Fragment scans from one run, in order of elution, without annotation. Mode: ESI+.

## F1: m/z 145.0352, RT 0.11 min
56.965:0.04, 84.960:1.00
85.963:0.03, 97.008:0.06
99.044:0.04, 102.970:0.27
120.981:0.15, 121.966:0.05
122.019:0.79

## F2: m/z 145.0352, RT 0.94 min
56.965:0.05, 70.065:0.04
84.960:1.00, 85.029:0.02
85.963:0.02, 86.097:0.03
97.008:0.07, 99.044:0.04
102.970:0.26, 120.981:0.15
121.966:0.04, 122.019:0.87
128.107:0.03, 134.012:0.02
138.991:0.02

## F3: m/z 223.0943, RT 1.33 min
57.017:0.05, 58.042:0.05
101.060:0.08, 113.963:0.10
132.959:0.14, 137.964:0.08
155.975:1.00, 156.983:0.31
159.946:0.07, 159.969:0.07
174.993:0.14, 177.957:0.74
182.962:0.06, 199.997:0.12
200.972:0.84, 223.093:0.71

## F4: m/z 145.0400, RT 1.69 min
56.965:0.05, 84.960:1.00
97.008:0.07, 99.044:0.04
102.970:0.29, 120.981:0.16
121.966:0.04, 122.019:0.88

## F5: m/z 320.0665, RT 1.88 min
84.960:1.00, 102.970:0.24
120.981:0.08, 297.050:0.41
315.058:0.12

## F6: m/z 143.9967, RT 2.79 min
56.965:0.07, 70.013:0.04
79.018:0.26, 84.960:1.00
88.023:0.23, 97.008:0.04
102.970:0.27, 120.024:0.07
120.981:0.15, 121.966:0.04
122.019:0.39, 134.012:0.03
143.997:0.02

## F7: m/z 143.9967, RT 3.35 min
56.965:0.11, 70.013:0.06
79.018:0.53, 84.960:1.00
88.023:0.42, 97.008:0.05
97.028:0.03, 102.970:0.29
116.001:0.02, 120.023:0.07
120.981:0.15, 121.966:0.05
122.019:0.42, 134.012:0.04
143.996:0.02

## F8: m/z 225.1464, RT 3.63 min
84.960:0.53, 102.970:0.14
131.974:0.04, 143.996:0.28
145.061:0.03, 145.839:0.04
155.975:0.06, 156.975:0.06
162.007:1.00, 180.018:0.07
182.104:0.04, 200.972:0.05
225.147:0.22

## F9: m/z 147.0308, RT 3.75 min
59.914:0.02, 64.928:0.04
69.034:0.05, 83.013:0.05
83.049:0.03, 84.081:0.04
84.960:0.16, 88.952:0.13
97.008:0.12, 102.970:0.05
122.019:0.16, 123.964:0.43
124.015:1.00, 138.034:0.03
142.025:0.12, 147.031:0.05

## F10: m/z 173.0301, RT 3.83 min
90.903:0.03, 99.003:0.12
122.019:0.61, 125.961:0.04
130.966:0.07, 132.004:0.20
148.977:0.19, 149.940:0.11
150.014:1.00

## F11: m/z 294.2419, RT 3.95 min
84.023:0.01, 275.219:0.05
276.232:0.05, 294.242:1.00

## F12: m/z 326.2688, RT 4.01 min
69.054:0.04, 91.926:0.05
144.917:0.05, 209.207:0.05
211.963:0.04, 268.227:0.23
284.893:0.04, 289.950:0.05
294.242:1.00, 295.246:0.08
326.268:0.66

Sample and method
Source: Homo sapiens
MS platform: Q Exactive
Study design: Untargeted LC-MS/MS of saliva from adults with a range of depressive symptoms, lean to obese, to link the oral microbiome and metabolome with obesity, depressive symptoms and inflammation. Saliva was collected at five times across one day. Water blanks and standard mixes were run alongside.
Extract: 80% methanol
Time: 12:00 h
Material: saliva
Data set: SEED - Saliva Dataset
Repository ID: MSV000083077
